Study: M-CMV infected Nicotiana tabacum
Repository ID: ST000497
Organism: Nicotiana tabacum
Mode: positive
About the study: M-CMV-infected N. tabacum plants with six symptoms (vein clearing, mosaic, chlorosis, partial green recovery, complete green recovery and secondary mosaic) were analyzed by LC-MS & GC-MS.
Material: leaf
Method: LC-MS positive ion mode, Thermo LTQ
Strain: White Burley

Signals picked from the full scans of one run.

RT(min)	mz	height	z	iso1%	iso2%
1.27	172.1	4.6e4	-	-	-
1.27	170.1	4.3e4	-	-	-
1.27	522.1	2.4e4	1	21	-
1.27	190.1	2.2e4	-	-	-
1.27	215.1	2.1e4	-	-	-
1.27	138.1	2.0e4	-	-	-
1.27	193.0	1.8e4	-	-	-
1.28	258.2	7.2e4	-	-	-
1.28	316.1	3.1e4	-	-	-
1.28	258.9	2.7e4	-	-	-
1.28	300.9	2.3e4	-	-	-
1.28	101.0	2.6e4	-	-	-
1.28	212.1	1.9e4	-	-	-
1.29	399.8	1.7e4	-	-	-
1.30	160.3	5.1e4	-	-	-
1.30	227.1	1.8e4	-	-	-
1.30	129.1	1.7e4	-	-	-
1.30	360.3	1.6e4	-	-	-
1.31	184.1	2.8e4	-	-	-
1.31	107.0	2.4e4	-	-	-
1.31	238.9	1.6e4	-	-	-
1.32	206.1	8.2e4	-	-	-
1.32	256.2	6.7e4	1	18	-
1.32	308.0	6.4e4	1	31	10
1.32	340.1	4.9e4	-	-	-
1.32	152.1	2.6e4	-	-	-
1.32	252.0	2.4e4	-	-	-
1.32	296.1	2.3e4	-	-	-
1.32	338.2	4.1e4	-	-	-
1.32	267.0	2.9e4	-	-	-
1.32	307.2	2.5e4	-	-	-
1.32	266.3	2.2e4	-	-	-
1.33	322.8	7.8e4	-	-	-
1.33	82.8	6.5e4	-	-	-
1.33	439.0	6.4e4	1	27	-
1.33	290.9	5.8e4	-	-	-
1.33	320.1	3.5e4	-	-	-
1.33	288.1	2.9e4	-	-	-
1.33	233.2	2.2e4	-	-	-
1.34	323.7	4.4e4	-	-	-
1.34	272.3	3.6e4	-	-	-
1.34	291.9	3.0e4	-	-	-
1.34	380.9	1.8e4	-	-	-
1.34	274.2	3.2e4	-	-	-
1.34	209.4	2.9e4	-	-	-
1.34	244.1	2.5e4	-	-	-
1.34	342.0	2.4e4	-	-	-
1.34	254.2	2.0e4	-	-	-
1.35	295.7	2.3e4	-	-	-
1.35	251.2	1.9e4	-	-	-
1.35	214.2	1.7e4	-	-	-
1.36	95.8	6.9e4	-	-	-
1.36	343.2	2.1e4	-	-	-
1.36	208.1	3.5e4	-	-	-
1.36	354.4	2.3e4	-	-	-
1.36	390.0	1.9e4	-	-	-
1.36	258.4	1.8e4	-	-	-
1.36	347.2	1.5e4	-	-	-
1.37	211.0	5.4e4	-	-	-
1.37	375.2	3.4e4	1	31	-
1.37	318.1	3.3e4	-	-	-
1.37	121.1	2.8e4	-	-	-
1.37	362.7	2.3e4	-	-	-
1.37	393.2	1.7e4	-	-	-
1.37	276.1	1.6e4	-	-	-
1.37	416.0	5.6e4	1	38	11
1.37	319.1	4.4e4	-	-	-
1.37	363.1	4.2e4	1	37	20
1.37	270.2	3.1e4	-	-	-
1.37	190.1	2.9e4	-	-	-
1.37	610.2	2.2e4	1	38	-
1.38	673.3	4.9e4	-	-	-
1.38	382.0	4.6e4	-	-	-
1.38	314.2	2.3e4	-	-	-
1.38	617.6	2.2e4	1	30	-
1.38	511.0	1.7e4	-	-	-
1.38	672.4	1.6e4	-	-	-
1.39	490.0	8.6e4	1	13	-
1.39	177.1	5.2e4	-	-	-
1.39	267.2	4.8e4	-	-	-
1.39	357.3	4.0e4	1	37	-
1.39	160.2	3.6e4	-	-	-
1.39	189.2	2.6e4	-	-	-
1.39	558.7	2.3e4	1	50	-
1.39	669.0	2.2e4	-	-	-
1.39	238.2	2.2e4	-	-	-
1.39	749.1	2.0e4	-	-	-
1.39	115.1	1.8e4	-	-	-
1.40	142.1	6.9e4	-	-	-
1.40	248.2	2.7e4	-	-	-
1.40	198.1	7.3e4	-	-	-
1.40	193.0	4.6e4	-	-	-
1.40	174.1	2.6e4	-	-	-
1.40	241.2	2.1e4	-	-	-
1.41	330.1	4.2e4	-	-	-
1.41	185.1	2.8e4	-	-	-
1.41	156.1	1.9e4	-	-	-
1.41	194.1	1.8e4	-	-	-
1.42	261.2	6.1e4	-	-	-
1.42	264.0	2.1e4	-	-	-
1.42	235.9	5.7e4	-	-	-
1.42	119.0	4.7e4	-	-	-
1.42	441.1	4.1e4	-	-	-
1.42	361.0	3.8e4	-	-	-
1.42	237.1	2.5e4	-	-	-
1.42	141.1	2.5e4	-	-	-
1.42	192.1	2.2e4	-	-	-
1.42	269.1	2.1e4	-	-	-
1.42	343.1	2.0e4	-	-	-
1.42	197.2	1.8e4	-	-	-
1.43	230.2	1.6e4	-	-	-
1.43	268.0	1.6e4	-	-	-
1.44	295.7	3.3e4	-	-	-
1.44	242.2	2.3e4	-	-	-
1.44	221.1	2.2e4	-	-	-
1.44	143.1	2.2e4	-	-	-
1.44	224.1	1.8e4	-	-	-
1.45	226.1	4.8e4	1	27	-
1.45	199.0	2.8e4	-	-	-
1.45	305.1	2.2e4	1	31	-
1.45	363.4	1.8e4	-	-	-
1.45	204.3	7.4e4	-	-	-
1.45	188.1	6.8e4	-	-	-
1.45	286.3	4.5e4	-	-	-
1.45	253.1	1.5e4	-	-	-
1.46	391.2	3.1e4	1	40	-
1.46	295.3	2.5e4	-	-	-
1.46	217.1	2.2e4	-	-	-
1.46	292.2	1.6e4	-	-	-
1.47	177.1	5.0e4	-	-	-
1.47	615.5	2.5e4	1	27	-
1.47	214.2	3.1e4	-	-	-
1.47	193.0	1.6e4	-	-	-
1.48	260.3	4.0e4	-	-	-
1.48	215.1	1.7e4	-	-	-
1.49	268.2	5.7e4	-	-	-
1.49	262.2	4.4e4	-	-	-
1.49	410.1	3.7e4	1	35	-
1.49	409.6	3.6e4	-	-	-
1.49	236.2	3.3e4	-	-	-
1.49	154.1	2.9e4	-	-	-
1.49	216.2	2.0e4	-	-	-
1.50	289.2	1.5e4	-	-	-
1.50	284.2	3.1e4	1	21	-
1.51	200.1	2.4e4	-	-	-
1.51	85.0	2.1e4	-	-	-
1.52	506.5	1.6e4	-	-	-
1.53	86.1	2.0e4	-	-	-
1.53	157.1	7.5e4	-	-	-
1.53	207.3	5.0e4	-	-	-
1.53	337.3	4.2e4	-	-	-
1.53	218.1	3.4e4	-	-	-
1.53	291.1	2.8e4	-	-	-
1.53	347.3	2.6e4	-	-	-
1.53	524.9	2.5e4	1	24	-
1.54	296.8	3.4e4	-	-	-
1.54	89.1	2.4e4	-	-	-
1.54	589.7	1.9e4	-	-	-
1.54	367.4	1.6e4	-	-	-
1.54	368.2	1.5e4	-	-	-
1.54	167.0	2.7e4	-	-	-
1.54	292.4	1.6e4	-	-	-
1.54	587.4	1.6e4	-	-	-
1.54	573.3	1.6e4	-	-	-
1.55	166.1	3.2e4	-	-	-
1.56	262.2	3.3e4	-	-	-
1.56	154.1	2.3e4	-	-	-
1.57	680.2	2.9e4	1	27	-
1.57	552.3	2.5e4	-	-	-
1.57	224.1	2.2e4	-	-	-
1.57	300.2	2.1e4	-	-	-
1.57	229.2	1.7e4	-	-	-
1.57	314.2	1.6e4	-	-	-
1.58	375.3	4.3e4	1	19	-
1.58	288.2	3.2e4	-	-	-
1.58	105.2	2.6e4	-	-	-
1.58	445.8	2.5e4	-	-	-
1.59	446.2	2.5e4	1	43	-
1.59	252.1	2.0e4	-	-	-
1.59	251.1	1.8e4	-	-	-
1.59	191.1	4.8e4	-	-	-
1.59	152.1	3.4e4	-	-	-
1.59	319.0	2.8e4	-	-	-
1.59	294.2	2.4e4	-	-	-
1.60	209.3	2.2e4	-	-	-
1.60	404.1	1.6e4	-	-	-
1.60	257.2	1.5e4	-	-	-
1.61	280.1	5.5e4	-	-	-
1.61	162.2	4.5e4	-	-	-
1.61	295.8	3.7e4	-	-	-
1.61	146.1	2.4e4	-	-	-
1.61	305.1	1.8e4	-	-	-
1.61	306.2	1.6e4	-	-	-
1.61	158.2	1.6e4	-	-	-
1.61	122.0	6.4e4	-	-	-
1.61	235.9	4.1e4	-	-	-
1.61	239.1	2.4e4	-	-	-
1.61	242.2	1.8e4	-	-	-
1.61	190.1	1.8e4	-	-	-
1.61	115.2	1.8e4	-	-	-
1.62	189.1	2.8e4	-	-	-
1.62	324.7	2.1e4	-	-	-
1.62	143.1	1.7e4	-	-	-
1.62	238.1	1.6e4	-	-	-
1.62	233.2	1.6e4	-	-	-
1.63	304.1	7.8e4	-	-	-
1.63	85.0	2.3e4	-	-	-
1.63	569.5	2.1e4	1	33	-
1.63	219.0	2.0e4	-	-	-
1.63	192.1	1.9e4	-	-	-
1.63	310.2	1.7e4	-	-	-
1.65	226.2	2.5e4	-	-	-
1.65	235.1	1.7e4	-	-	-
1.65	374.2	1.7e4	-	-	-
1.65	256.3	1.6e4	-	-	-
1.65	230.2	2.1e4	-	-	-
1.66	262.3	5.0e4	1	30	20
1.66	249.2	4.6e4	-	-	-
1.66	191.1	3.0e4	-	-	-
1.66	134.0	1.6e4	-	-	-
1.67	221.2	2.8e4	-	-	-
1.67	462.3	1.9e4	1	40	-
1.67	371.1	3.2e4	1	27	-
1.67	250.2	2.8e4	-	-	-
1.67	361.3	2.5e4	-	-	-
1.67	324.3	2.2e4	-	-	-
1.68	320.2	8.3e4	1	20	-
1.68	322.3	5.3e4	-	-	-
1.68	371.3	2.7e4	1	33	-
1.68	325.2	1.7e4	-	-	-
1.69	303.5	2.3e4	-	-	-
1.69	203.1	6.6e4	-	-	-
1.69	156.1	5.5e4	-	-	-
1.69	328.1	5.3e4	1	19	17
1.69	220.1	4.6e4	-	-	-
1.69	234.1	4.3e4	-	-	-
1.69	182.1	4.3e4	-	-	-
1.69	296.0	2.9e4	-	-	-
1.69	236.9	1.7e4	-	-	-
1.70	375.3	4.4e4	1	27	-
1.70	173.1	2.7e4	-	-	-
1.70	188.2	2.5e4	-	-	-
1.70	284.1	2.5e4	-	-	-
1.71	295.3	2.0e4	-	-	-
1.71	222.1	1.7e4	-	-	-
1.72	160.3	4.6e4	-	-	-
1.72	148.0	3.2e4	-	-	-
1.72	458.9	2.6e4	-	-	-
1.72	326.1	2.3e4	-	-	-
1.72	356.0	2.0e4	1	31	-
1.72	314.2	1.7e4	-	-	-
1.72	213.1	4.7e4	-	-	-
1.72	212.1	3.4e4	-	-	-
1.72	175.0	2.3e4	-	-	-
1.72	456.9	1.9e4	-	-	-
1.73	741.5	5.8e4	-	-	-
1.73	538.3	2.4e4	-	-	-
1.73	100.1	2.1e4	-	-	-
1.73	365.5	1.6e4	-	-	-
1.73	358.2	1.5e4	-	-	-
1.74	366.2	6.5e4	1	22	-
1.74	494.7	6.3e4	-	-	-
1.74	741.8	3.4e4	-	-	-
1.74	119.9	3.3e4	-	-	-
1.74	320.1	3.1e4	-	-	-
1.74	134.1	2.0e4	-	-	-
1.74	217.1	2.2e4	-	-	-
1.75	392.1	3.4e4	-	-	-
1.75	352.2	3.1e4	-	-	-
1.76	391.1	5.0e4	-	-	-
1.76	282.1	4.1e4	-	-	-
1.76	807.7	3.5e4	1	44	10
1.76	443.4	3.5e4	1	28	22
1.76	281.3	2.4e4	-	-	-
1.76	407.7	2.4e4	-	-	-
1.76	230.2	2.3e4	-	-	-
1.76	405.3	2.3e4	-	-	-
1.77	406.4	4.7e4	-	-	-
1.77	262.1	2.9e4	-	-	-
1.77	340.3	1.7e4	-	-	-
1.77	477.9	1.5e4	-	-	-
1.77	182.2	8.4e4	-	-	-
1.77	243.3	4.2e4	-	-	-
1.77	183.1	2.5e4	-	-	-
1.77	275.2	2.3e4	-	-	-
1.77	374.2	1.8e4	-	-	-
1.77	373.3	1.7e4	-	-	-
1.77	286.1	1.7e4	-	-	-
1.78	209.2	7.1e4	-	-	-
1.78	298.2	2.5e4	-	-	-
1.79	236.1	2.9e4	-	-	-
1.79	318.3	2.6e4	-	-	-
1.79	321.3	1.7e4	-	-	-
1.79	317.4	4.8e4	-	-	-
1.80	365.0	1.9e4	-	-	-
1.80	316.0	1.8e4	-	-	-
1.81	242.1	6.1e4	-	-	-
1.81	461.0	5.4e4	1	42	-
1.81	440.2	5.2e4	-	-	-
1.81	395.0	3.3e4	-	-	-
1.81	441.2	3.3e4	1	27	-
1.81	190.1	3.0e4	-	-	-
1.81	307.2	2.8e4	-	-	-
1.81	492.1	2.1e4	-	-	-
1.81	128.1	2.0e4	-	-	-
1.81	319.1	2.0e4	-	-	-
1.81	463.1	2.0e4	-	-	-
1.81	277.2	1.8e4	-	-	-
1.82	184.1	4.5e4	-	-	-
1.82	465.5	4.0e4	1	31	-
1.82	339.3	3.4e4	-	-	-
1.83	286.3	3.1e4	-	-	-
1.83	114.1	2.4e4	-	-	-
1.83	207.1	1.6e4	-	-	-
1.84	411.2	1.8e4	-	-	-
1.84	787.7	1.8e4	-	-	-
1.84	374.2	3.9e4	-	-	-
1.84	162.1	2.8e4	-	-	-
1.84	335.3	2.1e4	1	32	-
1.85	115.1	1.9e4	-	-	-
1.86	645.6	7.2e4	1	33	10
1.86	452.2	3.6e4	-	-	-
1.86	295.8	3.5e4	-	-	-
1.86	419.5	2.7e4	1	30	-
1.86	388.3	1.9e4	-	-	-
1.86	464.4	1.8e4	-	-	-
1.86	157.1	1.8e4	-	-	-
1.86	245.1	1.6e4	-	-	-
1.86	759.8	1.6e4	1	39	-
1.86	282.2	5.2e4	1	23	-
1.86	821.7	4.0e4	1	52	16
1.86	177.0	2.0e4	-	-	-
1.87	185.1	6.8e4	-	-	-
1.87	364.1	4.4e4	1	28	-
1.87	325.3	2.6e4	-	-	-
1.87	440.6	1.7e4	-	-	-
1.88	298.2	6.0e4	1	13	-
1.88	805.6	3.5e4	1	49	-
1.88	144.1	1.8e4	-	-	-
1.89	219.2	3.0e4	-	-	-
1.89	625.5	2.2e4	-	-	-
1.89	308.1	1.7e4	-	-	-
1.89	382.3	1.5e4	-	-	-
1.89	258.2	1.8e4	-	-	-
1.90	178.1	7.5e4	-	-	-
1.90	303.4	3.6e4	-	-	-
1.90	790.6	3.3e4	1	27	17
1.90	295.3	2.6e4	-	-	-
1.90	451.1	1.7e4	-	-	-
1.90	248.2	1.7e4	-	-	-
1.91	343.3	8.0e4	-	-	-
1.91	452.0	5.5e4	1	24	-
1.91	342.5	4.4e4	-	-	-
1.91	247.0	4.3e4	-	-	-
1.91	302.3	4.0e4	-	-	-
1.91	194.2	3.9e4	-	-	-
1.91	450.2	2.1e4	-	-	-
1.91	537.3	1.7e4	-	-	-
1.91	257.2	1.5e4	-	-	-
1.91	322.4	6.9e4	1	28	-
1.91	234.2	6.4e4	-	-	-
1.91	214.1	4.2e4	-	-	-
1.91	485.6	3.9e4	1	35	-
1.91	305.2	2.5e4	-	-	-
1.91	521.3	1.9e4	-	-	-
1.91	256.2	1.7e4	-	-	-
1.91	260.3	1.7e4	-	-	-
1.91	336.1	1.6e4	-	-	-
1.92	338.1	4.7e4	-	-	-
1.92	251.3	4.5e4	-	-	-
1.92	337.1	3.6e4	-	-	-
1.92	462.2	3.5e4	-	-	-
1.92	335.9	2.4e4	-	-	-
1.92	443.9	5.6e4	1	36	22
1.92	338.3	3.6e4	-	-	-
1.92	297.0	2.2e4	-	-	-
1.92	313.9	2.2e4	-	-	-
1.92	430.1	1.7e4	-	-	-
1.92	328.0	1.6e4	-	-	-
1.93	225.2	5.6e4	-	-	-
1.93	101.0	3.0e4	-	-	-
1.93	392.2	2.2e4	-	-	-
1.93	265.2	2.2e4	-	-	-
1.93	226.1	1.9e4	-	-	-
1.93	715.2	1.8e4	-	-	-
1.94	298.1	3.0e4	1	31	-
1.94	432.2	1.6e4	-	-	-
1.95	100.0	6.5e4	-	-	-
1.95	419.4	2.7e4	1	31	29
1.95	391.2	6.6e4	-	-	-
1.95	235.2	5.4e4	-	-	-
1.95	625.6	3.8e4	-	-	-
1.95	236.1	3.4e4	-	-	-
1.95	645.6	2.4e4	-	-	-
1.95	325.2	2.2e4	-	-	-
1.95	221.2	1.8e4	-	-	-
1.96	324.2	5.0e4	-	-	-
1.97	465.5	5.6e4	1	27	-
1.97	176.0	4.1e4	-	-	-
1.97	449.3	2.5e4	1	28	-
